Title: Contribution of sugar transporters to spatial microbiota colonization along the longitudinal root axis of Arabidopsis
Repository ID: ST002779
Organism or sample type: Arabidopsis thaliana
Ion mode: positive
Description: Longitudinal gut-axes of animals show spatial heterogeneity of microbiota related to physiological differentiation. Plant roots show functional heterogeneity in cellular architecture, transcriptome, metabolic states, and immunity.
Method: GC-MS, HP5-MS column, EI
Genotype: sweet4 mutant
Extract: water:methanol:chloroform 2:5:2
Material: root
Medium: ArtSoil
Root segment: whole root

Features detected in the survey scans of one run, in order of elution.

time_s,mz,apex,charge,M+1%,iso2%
942,238.1,1.7e3,-,-,-
942,359.1,1.6e3,-,-,-
942,333.1,9.4e3,-,-,-
942,292.1,8.5e3,-,-,-
942,293.1,3.1e3,-,-,-
942,305.1,8.3e3,1,29,-
942,319.2,7.6e3,1,34,21
942,334.1,3.6e3,-,-,-
942,277.1,2.4e3,-,-,-
942,335.1,1.7e3,1,27,-
942,433.1,1.5e3,1,47,-
943,318.1,1.5e3,-,-,-
943,201.1,2.5e3,1,25,-
944,264.0,2.8e3,-,-,-
944,234.0,5.9e3,1,19,13
944,206.0,2.7e3,-,-,-
944,204.1,4.7e3,-,-,-
947,144.0,2.2e3,-,-,-
947,232.0,2.0e3,-,-,-
952,289.1,1.6e3,1,29,-
952,156.0,2.5e3,-,-,-
953,354.1,1.5e3,-,-,-
955,333.1,5.0e3,-,-,-
955,292.1,2.2e3,-,-,-
956,116.0,3.0e3,-,-,-
956,188.0,2.4e3,-,-,-
956,172.0,2.0e3,-,-,-
956,100.0,9.9e3,-,-,-
956,359.1,4.6e3,1,39,-
956,190.0,4.2e3,-,-,-
957,374.2,3.9e3,1,32,27
960,257.1,6.4e3,-,-,-
960,84.0,3.3e3,-,-,-
960,142.0,2.7e3,-,-,-
960,156.0,2.1e3,-,-,-
960,114.0,1.5e3,-,-,-
960,158.0,4.6e3,-,-,-
960,171.0,3.9e3,-,-,-
960,115.0,3.4e3,-,-,-
960,215.1,3.3e3,-,-,-
960,102.0,2.7e3,-,-,-
960,172.0,2.2e3,-,-,-
960,144.0,1.8e3,-,-,-
960,241.0,1.8e3,-,-,-
960,199.0,1.5e3,-,-,-
960,227.0,8.0e3,1,26,-
960,130.0,7.4e3,-,-,-
960,202.0,6.1e3,-,-,-
960,186.0,6.1e3,-,-,-
960,213.0,3.8e3,-,-,-
960,232.1,3.4e3,-,-,-
960,128.0,3.0e3,-,-,-
960,170.0,3.0e3,-,-,-
960,188.0,2.5e3,-,-,-
960,185.0,2.5e3,-,-,-
960,141.0,1.9e3,-,-,-
960,174.0,1.8e3,-,-,-
960,85.0,2.2e3,-,-,-
960,383.1,3.0e3,1,42,24
960,216.1,2.2e3,-,-,-
961,437.2,8.8e3,1,43,24
961,71.0,2.8e3,-,-,-
961,187.0,8.2e3,-,-,-
961,290.0,1.9e3,-,-,-
961,299.0,1.9e3,-,-,-
961,303.1,1.6e3,-,-,-
962,146.1,4.3e3,-,-,-
963,308.1,1.1e4,-,-,-
963,118.0,2.5e3,-,-,-
963,309.1,4.0e3,1,35,-
963,292.1,1.6e3,-,-,-
964,338.1,1.6e3,-,-,-
964,323.1,7.5e3,-,-,-
964,466.2,2.1e3,-,-,-
965,91.0,5.3e3,-,-,-
965,335.1,2.0e3,-,-,-
965,352.1,1.7e3,-,-,-
965,261.1,5.6e3,-,-,-
965,248.0,4.6e3,-,-,-
965,263.1,3.3e3,-,-,-
965,347.1,2.4e3,-,-,-
965,262.1,8.9e3,-,-,-
965,277.1,6.0e3,-,-,-
965,119.0,5.8e3,1,16,-
965,324.1,4.4e3,1,26,-
965,334.1,2.9e3,-,-,-
965,287.1,2.7e3,-,-,-
965,209.0,2.7e3,-,-,-
965,291.1,4.6e3,-,-,-
965,135.0,2.6e3,-,-,-
965,250.0,2.4e3,-,-,-
965,278.1,2.2e3,-,-,-
965,255.0,2.1e3,-,-,-
965,264.0,1.8e3,-,-,-
965,251.0,1.5e3,1,26,-
965,351.1,5.2e3,-,-,-
966,173.0,3.0e3,-,-,-
966,247.0,2.9e3,-,-,-
966,206.1,1.1e4,-,-,-
966,157.0,8.9e3,-,-,-
